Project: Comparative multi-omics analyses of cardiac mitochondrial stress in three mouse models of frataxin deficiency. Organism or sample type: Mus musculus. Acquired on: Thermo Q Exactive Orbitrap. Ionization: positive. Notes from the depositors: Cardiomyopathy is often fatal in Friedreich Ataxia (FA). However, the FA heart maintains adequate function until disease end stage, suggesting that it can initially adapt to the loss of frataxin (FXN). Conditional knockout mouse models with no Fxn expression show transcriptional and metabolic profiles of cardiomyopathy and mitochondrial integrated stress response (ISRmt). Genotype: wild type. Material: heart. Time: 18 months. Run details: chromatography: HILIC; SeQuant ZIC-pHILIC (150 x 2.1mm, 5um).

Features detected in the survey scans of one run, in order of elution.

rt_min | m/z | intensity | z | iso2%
10.15 | 355.110 | 7.4e4 | - | -
10.15 | 101.022 | 4.9e4 | - | -
10.18 | 156.070 | 2.4e5 | - | -
10.18 | 269.039 | 2.0e5 | - | -
10.18 | 156.082 | 1.9e5 | - | -
10.18 | 105.042 | 1.7e5 | - | -
10.18 | 203.114 | 1.1e5 | - | -
10.18 | 420.015 | 1.0e5 | - | -
10.20 | 523.048 | 3.5e5 | - | -
10.20 | 246.181 | 2.6e5 | 1 | -
10.20 | 465.098 | 2.2e5 | - | -
10.20 | 273.018 | 9.7e4 | - | -
10.20 | 715.127 | 7.4e4 | - | -
10.20 | 585.554 | 6.4e4 | - | -
10.22 | 773.076 | 4.3e5 | 1 | 32
10.22 | 648.062 | 1.2e5 | - | -
10.22 | 507.120 | 1.1e5 | - | -
10.22 | 166.097 | 8.1e4 | - | -
10.22 | 248.170 | 7.1e4 | - | -
10.22 | 157.133 | 6.9e4 | - | -
10.22 | 111.092 | 6.6e4 | - | -
10.22 | 139.050 | 6.3e4 | - | -
10.22 | 146.081 | 6.2e4 | - | -
10.22 | 103.086 | 4.9e4 | - | -
10.22 | 208.075 | 4.8e4 | - | -
10.22 | 191.102 | 4.6e4 | - | -
10.22 | 72.081 | 4.4e4 | - | -
10.24 | 108.011 | 4.2e5 | - | -
10.24 | 186.124 | 1.2e5 | - | -
10.24 | 198.124 | 1.1e5 | - | -
10.24 | 337.099 | 8.4e4 | - | -
10.24 | 138.055 | 8.1e4 | - | -
10.24 | 239.102 | 8.0e4 | - | -
10.24 | 115.095 | 7.9e4 | - | -
10.24 | 356.077 | 7.7e4 | - | -
10.24 | 344.090 | 7.4e4 | - | -
10.24 | 99.055 | 7.3e4 | - | -
10.24 | 228.053 | 6.9e4 | - | -
10.24 | 434.122 | 6.7e4 | - | -
10.24 | 860.113 | 6.2e4 | - | -
10.24 | 239.139 | 6.1e4 | - | -
10.24 | 389.345 | 5.8e4 | - | -
10.24 | 127.061 | 4.4e4 | - | -
10.24 | 392.287 | 4.0e4 | - | -
10.26 | 173.021 | 1.5e5 | - | -
10.26 | 230.140 | 1.4e5 | - | -
10.26 | 153.033 | 1.4e5 | - | -
10.26 | 735.099 | 1.1e5 | - | -
10.26 | 98.984 | 1.1e5 | - | -
10.26 | 180.105 | 9.0e4 | - | -
10.26 | 113.071 | 7.8e4 | - | -
10.26 | 126.103 | 6.8e4 | - | -
10.26 | 387.035 | 6.7e4 | - | -
10.26 | 622.100 | 6.6e4 | - | -
10.26 | 186.034 | 6.3e4 | - | -
10.26 | 400.029 | 5.3e4 | - | -
10.26 | 279.093 | 5.2e4 | - | -
10.26 | 304.175 | 4.9e4 | - | -
10.28 | 140.010 | 2.9e5 | - | -
10.28 | 80.964 | 1.8e5 | - | -
10.28 | 108.055 | 1.3e5 | - | -
10.28 | 162.076 | 1.0e5 | - | -
10.28 | 151.096 | 9.6e4 | - | -
10.28 | 229.129 | 9.4e4 | - | -
10.28 | 372.072 | 9.4e4 | - | -
10.28 | 229.227 | 8.1e4 | - | -
10.28 | 169.079 | 7.5e4 | - | -
10.28 | 389.104 | 7.3e4 | - | -
10.28 | 199.180 | 6.3e4 | - | -
10.28 | 172.116 | 6.0e4 | - | -
10.28 | 241.227 | 6.0e4 | - | -
10.28 | 153.077 | 5.8e4 | - | -
10.28 | 612.081 | 5.5e4 | - | -
10.28 | 213.159 | 5.3e4 | - | -
10.30 | 170.092 | 2.4e5 | - | -
10.30 | 189.123 | 2.2e5 | - | -
10.30 | 172.152 | 1.7e5 | - | -
10.30 | 497.086 | 7.4e4 | - | -
10.30 | 215.158 | 7.3e4 | - | -
10.30 | 114.055 | 5.8e4 | - | -
10.30 | 231.134 | 4.0e4 | - | -
10.32 | 235.041 | 5.1e5 | - | -
10.32 | 485.070 | 3.0e5 | - | -
10.32 | 322.106 | 2.2e5 | - | -
10.32 | 92.016 | 1.3e5 | - | -
10.32 | 249.110 | 1.3e5 | - | -
10.32 | 190.107 | 1.2e5 | - | -
10.32 | 180.159 | 9.0e4 | - | -
10.32 | 228.232 | 8.4e4 | - | -
10.32 | 96.044 | 8.0e4 | - | -
10.34 | 74.096 | 2.6e5 | - | -
10.34 | 610.085 | 2.1e5 | - | -
10.34 | 240.096 | 1.8e5 | - | -
10.34 | 259.092 | 9.7e4 | - | -
10.34 | 110.007 | 5.0e4 | - | -
10.35 | 230.044 | 2.3e5 | - | -
10.35 | 189.030 | 2.0e5 | - | -
10.37 | 126.005 | 5.1e5 | - | -
10.37 | 251.049 | 3.3e5 | - | -
10.37 | 768.622 | 2.4e5 | - | -
10.37 | 447.346 | 2.1e5 | - | -
10.39 | 831.627 | 3.8e5 | - | -
10.39 | 130.022 | 2.7e5 | - | -
10.39 | 128.012 | 2.7e5 | - | -
10.39 | 698.600 | 2.2e5 | - | -
10.39 | 822.115 | 1.9e5 | 2 | -
10.39 | 955.643 | 1.9e5 | - | -
10.39 | 705.614 | 1.8e5 | - | -
10.39 | 957.645 | 1.7e5 | - | -
10.39 | 706.612 | 1.7e5 | - | -
10.39 | 813.601 | 1.1e5 | - | -
10.41 | 398.032 | 4.0e5 | - | -
10.41 | 630.074 | 3.6e5 | - | -
10.41 | 830.628 | 3.5e5 | - | -
10.41 | 219.097 | 2.2e5 | - | -
10.41 | 885.621 | 2.0e5 | - | -
10.41 | 760.607 | 1.8e5 | - | -
10.41 | 505.057 | 1.8e5 | - | -
10.41 | 948.128 | 1.7e5 | - | -
10.41 | 634.593 | 9.2e4 | - | -
10.43 | 149.038 | 4.5e5 | - | -
10.43 | 168.048 | 3.7e5 | - | -
10.43 | 225.123 | 2.4e5 | - | -
10.43 | 697.601 | 2.1e5 | - | -
10.43 | 171.095 | 1.9e5 | - | -
10.43 | 255.028 | 1.8e5 | - | -
10.43 | 380.042 | 9.5e4 | - | -
10.43 | 885.124 | 8.1e4 | - | -
10.43 | 755.088 | 7.6e4 | - | -
10.43 | 97.344 | 5.5e4 | - | -
10.45 | 144.045 | 2.6e5 | - | -
10.47 | 147.095 | 3.6e5 | - | -
10.47 | 959.668 | 1.1e5 | - | -
10.47 | 114.068 | 9.9e4 | - | -
10.49 | 397.124 | 2.2e5 | - | -
10.49 | 74.023 | 8.2e4 | - | -
10.49 | 71.902 | 7.4e4 | - | -
10.51 | 102.055 | 4.8e5 | - | -
10.51 | 176.103 | 1.9e5 | - | -
10.51 | 960.670 | 1.8e5 | - | -
10.51 | 147.511 | 1.2e5 | - | -
10.51 | 229.227 | 8.8e4 | - | -
10.53 | 793.203 | 2.0e5 | - | -
10.53 | 213.142 | 2.0e5 | - | -
10.53 | 190.118 | 1.6e5 | - | -
10.53 | 240.096 | 1.3e5 | - | -
10.55 | 130.056 | 4.5e5 | - | -
10.55 | 668.189 | 2.7e5 | - | -
10.55 | 202.123 | 1.9e5 | - | -
10.55 | 75.031 | 1.4e5 | - | -
10.55 | 918.217 | 1.1e5 | - | -
10.57 | 247.166 | 4.6e5 | - | -
10.57 | 158.096 | 4.3e5 | - | -
10.57 | 206.077 | 3.0e5 | - | -
10.57 | 161.128 | 2.0e5 | - | -
10.57 | 810.132 | 1.5e5 | 1 | -
10.57 | 292.139 | 1.1e5 | - | -
10.57 | 102.074 | 1.1e5 | - | -
10.57 | 100.112 | 9.7e4 | - | -
10.57 | 80.049 | 8.8e4 | - | -
10.57 | 96.044 | 8.8e4 | - | -
10.57 | 358.208 | 7.7e4 | - | -
10.57 | 774.078 | 5.1e4 | - | -
10.59 | 358.164 | 4.8e5 | - | -
10.59 | 87.044 | 2.6e5 | - | -
10.59 | 86.060 | 2.4e5 | - | -
10.59 | 274.092 | 2.2e5 | - | -
10.59 | 204.134 | 1.7e5 | - | -
10.59 | 105.074 | 1.2e5 | - | -
10.59 | 85.052 | 1.1e5 | - | -
10.59 | 815.185 | 8.2e4 | - | -
10.59 | 775.073 | 7.7e4 | - | -
10.59 | 258.064 | 6.6e4 | - | -
10.61 | 132.071 | 2.3e5 | - | -
10.61 | 194.117 | 2.1e5 | - | -
10.61 | 290.134 | 2.0e5 | - | -
10.61 | 544.102 | 1.6e5 | - | -
10.61 | 230.140 | 1.5e5 | - | -
10.61 | 186.124 | 1.4e5 | - | -
10.61 | 185.032 | 1.4e5 | - | -
10.61 | 166.097 | 1.1e5 | - | -
10.61 | 115.063 | 1.0e5 | - | -
10.61 | 292.102 | 9.2e4 | - | -
10.61 | 240.053 | 9.0e4 | - | -
10.61 | 354.285 | 8.1e4 | - | -
10.61 | 128.045 | 7.0e4 | - | -
10.61 | 217.129 | 5.7e4 | - | -
10.63 | 112.087 | 3.0e5 | - | -
10.63 | 359.192 | 2.6e5 | - | -
10.63 | 343.164 | 1.7e5 | - | -
10.63 | 419.087 | 1.3e5 | - | -
10.63 | 140.010 | 1.1e5 | - | -
10.63 | 144.982 | 1.0e5 | - | -
10.63 | 147.095 | 9.5e4 | - | -
10.63 | 402.093 | 9.4e4 | - | -
10.63 | 315.127 | 8.9e4 | - | -
10.63 | 358.197 | 8.0e4 | - | -
10.63 | 565.156 | 7.7e4 | - | -
10.63 | 199.180 | 6.8e4 | - | -
10.63 | 215.157 | 6.4e4 | - | -
